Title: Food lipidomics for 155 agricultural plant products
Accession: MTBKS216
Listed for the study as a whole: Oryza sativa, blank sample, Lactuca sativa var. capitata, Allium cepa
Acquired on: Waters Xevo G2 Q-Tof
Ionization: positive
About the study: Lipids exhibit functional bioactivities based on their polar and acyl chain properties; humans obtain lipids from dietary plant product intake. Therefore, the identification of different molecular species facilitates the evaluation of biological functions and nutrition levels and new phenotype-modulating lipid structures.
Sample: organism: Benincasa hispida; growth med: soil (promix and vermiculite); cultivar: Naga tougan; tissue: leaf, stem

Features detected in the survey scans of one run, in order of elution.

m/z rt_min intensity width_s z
197.0056 0.47 4.6e2 1 -
170.1289 0.48 8.3e2 15 -
196.1456 0.48 5.3e2 2 -
255.1943 0.48 4.6e2 3 -
169.1336 0.48 4.2e2 2 -
213.1490 0.48 9.9e2 2 -
283.1777 0.48 4.1e2 7 -
190.9587 0.49 9.7e2 3 -
158.1544 0.49 4.6e2 2 -
257.1695 0.49 4.1e2 2 -
187.1378 0.49 6.2e2 1 -
283.1838 0.49 4.7e2 3 -
146.9800 0.49 3.2e2 2 -
199.1333 0.49 4.7e2 2 -
169.1238 0.50 1.7e3 6 -
149.1333 0.50 1.1e3 4 -
177.1306 0.50 6.2e2 3 -
197.1522 0.50 3.5e2 3 -
187.1313 0.51 1.1e3 4 -
170.1251 0.51 1.0e3 2 -
199.1701 0.51 5.0e2 2 -
217.1102 0.51 7.2e2 1 -
135.1171 0.51 3.2e2 2 -
196.9976 0.52 5.2e2 5 -
188.9597 0.52 4.9e2 4 -
159.1148 0.52 3.8e2 3 -
228.1979 0.52 3.5e2 3 -
229.1826 0.52 6.9e2 3 -
196.1426 0.52 6.6e2 4 -
207.1389 0.52 6.1e2 4 -
270.2083 0.52 6.1e2 3 -
171.1475 0.52 7.9e2 2 -
362.0801 0.52 3.8e2 3 -
181.1216 0.53 4.7e2 2 -
281.1696 0.53 3.8e2 2 -
213.1480 0.53 6.8e2 2 -
113.0688 0.53 3.6e2 2 -
283.1862 0.54 6.1e2 2 -
182.0563 0.54 3.3e2 1 -
293.2130 0.54 3.3e2 2 -
144.9830 0.55 6.2e2 6 -
204.1392 0.55 4.3e2 6 -
513.3081 0.55 3.6e2 10 -
128.1081 0.56 3.2e2 2 -
163.0388 0.56 6.6e2 4 -
171.1508 0.57 8.9e2 4 -
199.1763 0.57 7.4e2 1 -
188.9557 0.58 8.0e2 4 -
170.1255 0.58 7.9e2 3 -
229.1799 0.58 6.8e2 4 -
235.1736 0.58 5.2e2 1 -
199.1700 0.58 4.8e2 6 -
249.2061 0.59 1.2e3 6 -
257.1909 0.59 3.7e2 2 -
215.1661 0.59 7.9e2 2 -
182.9828 0.59 5.8e2 4 -
564.3358 0.59 4.7e2 6 -
283.1756 0.59 3.4e2 6 -
170.1286 0.59 5.2e2 5 -
155.9748 0.59 4.3e2 6 -
185.1036 0.60 6.8e2 2 -
365.0911 0.62 7.5e2 4 -
226.1958 0.62 5.6e2 5 -
188.9593 0.63 8.0e2 25 -
171.1463 0.63 7.6e2 5 -
163.0422 0.63 3.6e2 3 -
495.2951 0.63 3.3e2 5 -
147.9321 0.64 1.1e3 29 -
351.2536 0.64 6.0e2 5 -
197.0017 0.65 4.0e2 11 -
257.1864 0.67 3.5e2 5 -
328.2482 0.67 3.4e2 5 -
147.9366 0.67 5.6e2 3 -
169.1364 0.68 4.5e2 6 -
147.9281 0.70 6.5e2 3 -
276.1994 0.70 4.9e2 4 -
184.0992 0.70 4.1e2 8 -
171.1490 0.70 1.0e3 18 1
365.0854 0.70 7.4e2 2 -
333.2006 0.70 3.4e2 3 -
213.1538 0.71 5.6e2 2 -
181.0491 0.71 1.3e3 2 -
333.2103 0.72 3.3e2 2 -
181.1233 0.72 5.6e2 3 -
276.2043 0.73 4.8e2 2 -
182.9823 0.73 4.8e2 2 -
328.2414 0.73 4.6e2 4 -
294.2147 0.73 4.5e2 3 -
365.0839 0.74 8.3e2 5 -
195.1408 0.74 4.7e2 2 -
149.0234 0.74 3.8e2 2 -
311.2157 0.74 3.5e2 4 -
128.1046 0.74 5.2e2 2 -
213.1485 0.75 9.3e2 4 -
328.2496 0.75 4.6e2 5 -
283.1831 0.75 4.4e2 2 -
289.2949 0.75 3.5e2 2 -
181.1194 0.75 6.0e2 2 -
199.1717 0.76 4.7e2 9 -
202.1240 0.76 1.4e3 8 -
